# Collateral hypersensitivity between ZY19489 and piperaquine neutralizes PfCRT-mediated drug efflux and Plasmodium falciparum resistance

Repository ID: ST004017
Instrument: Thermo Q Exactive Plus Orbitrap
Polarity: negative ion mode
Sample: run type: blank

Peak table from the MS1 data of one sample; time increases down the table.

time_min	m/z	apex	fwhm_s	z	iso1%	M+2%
19.14	343.214	4.6e4	12	-	-	-
19.14	400.255	4.3e4	3	-	-	-
19.15	346.180	1.4e5	5	-	-	-
19.15	537.356	1.2e5	5	1	29	-
19.15	267.172	1.0e5	9	-	-	-
19.15	335.199	6.5e4	18	-	-	-
19.15	430.244	4.6e4	4	-	-	-
19.15	444.220	4.4e4	3	-	-	-
19.15	252.172	4.3e4	3	-	-	-
19.15	609.414	4.3e4	3	-	-	-
19.16	415.232	2.9e5	6	1	16	38
19.16	406.192	1.7e5	5	-	-	-
19.16	392.207	1.6e5	5	-	-	-
19.16	621.414	1.5e5	4	1	37	-
19.16	371.225	1.0e5	5	-	-	-
19.16	317.201	8.7e4	7	-	-	-
19.16	420.223	6.4e4	5	-	-	-
19.16	297.172	5.9e4	19	-	-	-
19.16	610.446	5.7e4	5	-	-	-
19.16	290.154	5.3e4	5	-	-	-
19.16	318.193	4.9e4	6	-	-	-
19.17	415.355	1.6e5	7	1	25	-
19.17	434.312	1.3e5	6	-	-	-
19.17	345.277	7.6e4	22	-	-	-
19.17	305.201	7.2e4	5	-	-	-
19.17	566.419	6.5e4	6	-	-	-
19.18	433.315	6.5e4	5	-	-	-
19.18	293.177	4.4e4	4	-	-	-
19.18	397.308	2.7e5	8	1	22	-
19.18	313.167	1.0e5	6	-	-	-
19.18	357.313	7.8e4	13	-	-	-
19.18	367.225	7.2e4	46	-	-	-
19.18	352.178	4.9e4	3	-	-	-
19.18	319.204	4.4e4	12	-	-	-
19.19	319.217	3.3e5	6	1	16	34
19.19	411.240	2.9e5	5	1	21	-
19.19	346.261	2.7e5	6	1	19	-
19.19	365.246	2.7e5	7	1	21	-
19.19	329.217	1.4e5	22	-	-	-
19.19	389.246	1.1e5	8	-	-	-
19.19	362.256	1.0e5	6	-	-	-
19.19	283.240	7.9e4	8	-	-	-
19.19	479.387	7.1e4	6	-	-	-
19.19	327.266	6.8e4	7	-	-	-
19.20	373.313	2.3e5	5	1	19	89
19.20	394.295	1.0e5	6	-	-	-
19.20	417.320	8.6e4	5	-	-	-
19.21	408.280	1.5e5	5	-	-	-
19.21	292.157	5.5e4	41	-	-	-
19.21	372.313	4.8e4	5	-	-	-
19.21	325.203	4.7e4	6	-	-	-
19.21	452.359	4.4e4	4	-	-	-
19.22	281.177	2.5e5	7	1	15	-
19.22	395.329	2.2e5	5	1	21	-
19.22	418.317	1.9e5	6	-	-	-
19.22	336.196	7.4e4	9	-	-	-
19.22	323.199	7.4e4	23	-	-	-
19.22	416.322	6.3e4	7	-	-	-
19.22	267.161	6.1e4	15	-	-	-
19.22	353.210	6.0e4	13	-	-	-
19.22	350.175	5.0e4	4	-	-	-
19.22	499.413	4.4e4	8	-	-	-
19.23	332.245	3.1e5	5	1	18	-
19.23	352.251	2.4e5	12	-	-	-
19.23	309.256	2.3e5	5	1	19	-
19.23	380.209	1.5e5	8	-	-	-
19.23	341.198	1.3e5	5	-	-	-
19.23	303.194	1.1e5	7	-	-	-
19.23	526.460	1.0e5	7	1	31	-
19.23	541.460	1.0e5	5	-	-	-
19.23	356.282	8.9e4	5	-	-	-
19.23	295.156	7.4e4	8	-	-	-
19.23	296.224	6.6e4	22	-	-	-
19.23	266.135	6.3e4	5	-	-	-
19.23	371.264	5.1e4	5	-	-	-
19.23	311.188	4.6e4	12	-	-	-
19.24	360.202	1.9e5	6	-	-	-
19.24	264.138	1.8e5	5	-	-	-
19.24	455.314	1.4e5	8	1	28	-
19.24	579.513	1.4e5	4	1	45	-
19.24	359.206	8.8e4	6	-	-	-
19.24	391.275	8.6e4	6	-	-	-
19.24	384.313	7.7e4	10	-	-	-
19.24	593.492	5.9e4	4	-	-	-
19.24	279.172	5.6e4	8	-	-	-
19.24	273.172	5.3e4	7	-	-	-
19.24	481.330	4.4e4	10	-	-	-
19.25	330.185	1.5e5	6	-	-	-
19.25	521.397	1.3e5	5	-	-	-
19.25	385.236	1.1e5	24	-	-	-
19.25	483.345	9.9e4	6	-	-	-
19.25	408.313	9.8e4	5	-	-	-
19.25	535.377	6.5e4	6	-	-	-
19.25	453.335	6.0e4	33	-	-	-
19.26	302.190	3.6e5	5	-	-	-
19.26	493.366	1.9e5	5	1	30	-
19.26	359.212	1.2e5	10	-	-	-
19.26	304.187	1.1e5	5	-	-	-
19.26	283.204	8.7e4	19	-	-	-
19.26	375.207	8.0e4	7	-	-	-
